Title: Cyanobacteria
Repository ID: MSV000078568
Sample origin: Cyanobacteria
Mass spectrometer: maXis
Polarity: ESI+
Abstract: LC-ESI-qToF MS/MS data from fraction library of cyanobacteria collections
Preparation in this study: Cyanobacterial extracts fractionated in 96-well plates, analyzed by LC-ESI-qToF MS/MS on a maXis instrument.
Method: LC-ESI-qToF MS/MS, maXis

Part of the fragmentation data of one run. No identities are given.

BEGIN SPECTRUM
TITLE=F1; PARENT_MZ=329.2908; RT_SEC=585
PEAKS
139.104/264
151.070/270
169.963/283
177.016/301
183.046/276
225.068/346
263.122/465
263.894/270
268.268/452
285.278/515
286.281/999
287.131/283
306.895/327
326.334/283
END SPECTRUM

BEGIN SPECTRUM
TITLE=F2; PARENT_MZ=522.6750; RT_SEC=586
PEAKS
171.007/474
184.883/567
199.108/536
211.138/536
290.167/546
320.863/639
354.157/783
371.162/546
417.735/494
466.517/515
488.329/978
488.831/999
489.843/494
520.583/639
END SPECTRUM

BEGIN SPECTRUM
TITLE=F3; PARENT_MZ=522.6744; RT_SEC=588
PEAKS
182.892/590
184.888/590
190.893/482
201.028/482
203.073/819
270.309/999
306.888/554
320.863/542
385.890/590
407.354/566
410.913/529
485.289/506
520.581/831
522.669/590
END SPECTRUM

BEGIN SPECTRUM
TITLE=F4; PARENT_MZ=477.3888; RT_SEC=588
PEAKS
153.052/999
188.812/564
241.275/541
304.174/623
358.311/529
365.175/553
366.194/553
428.179/541
458.415/541
474.308/811
474.475/764
475.329/952
475.418/529
475.463/553
END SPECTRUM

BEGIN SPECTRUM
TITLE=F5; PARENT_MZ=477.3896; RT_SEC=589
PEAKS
135.003/463
153.055/727
188.104/463
217.058/554
288.100/509
359.243/445
417.291/481
451.340/518
474.350/572
474.463/808
474.812/536
475.327/999
475.376/990
475.823/500
END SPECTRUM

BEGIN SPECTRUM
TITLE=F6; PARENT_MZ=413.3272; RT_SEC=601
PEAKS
156.012/285
259.916/272
300.206/323
301.138/316
350.355/329
371.162/348
374.158/285
395.369/272
396.332/323
410.304/354
410.474/949
411.336/310
411.385/354
411.476/999
END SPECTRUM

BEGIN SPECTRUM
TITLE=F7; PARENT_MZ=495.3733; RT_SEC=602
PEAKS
90.975/202
120.003/169
158.959/321
217.275/185
226.949/999
227.958/185
242.849/206
263.160/255
270.310/177
414.274/321
453.211/226
461.032/197
488.658/177
493.303/197
END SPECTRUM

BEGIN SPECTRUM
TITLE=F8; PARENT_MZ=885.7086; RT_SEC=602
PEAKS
158.962/117
226.950/187
413.175/64
413.266/340
414.270/170
439.221/69
446.979/70
494.563/745
495.297/999
495.564/173
496.298/396
496.562/119
497.308/107
498.930/69
END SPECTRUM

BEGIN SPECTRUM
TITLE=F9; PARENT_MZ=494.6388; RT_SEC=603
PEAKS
99.974/228
158.966/243
214.155/233
226.949/999
242.278/394
258.269/243
294.944/440
360.926/228
413.264/388
414.268/326
415.268/233
453.805/233
484.364/254
492.544/394
END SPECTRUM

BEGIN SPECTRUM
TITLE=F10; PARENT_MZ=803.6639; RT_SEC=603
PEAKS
146.118/39
189.013/60
189.041/32
226.947/41
257.968/35
274.993/34
301.137/137
411.465/42
413.069/45
413.263/999
414.268/446
415.272/135
447.904/37
573.348/33
END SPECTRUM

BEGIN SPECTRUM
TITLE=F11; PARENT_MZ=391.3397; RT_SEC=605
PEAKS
109.101/171
149.022/999
150.028/174
167.030/142
167.063/129
171.072/145
177.172/129
204.097/140
238.792/124
279.159/200
350.723/174
364.933/140
365.257/145
380.695/150
END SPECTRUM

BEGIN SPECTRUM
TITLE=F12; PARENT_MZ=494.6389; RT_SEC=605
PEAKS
158.953/439
216.893/465
226.949/775
242.282/999
243.291/439
270.312/482
282.820/414
343.356/448
362.924/784
413.262/594
439.436/448
466.725/439
471.264/414
492.544/879
END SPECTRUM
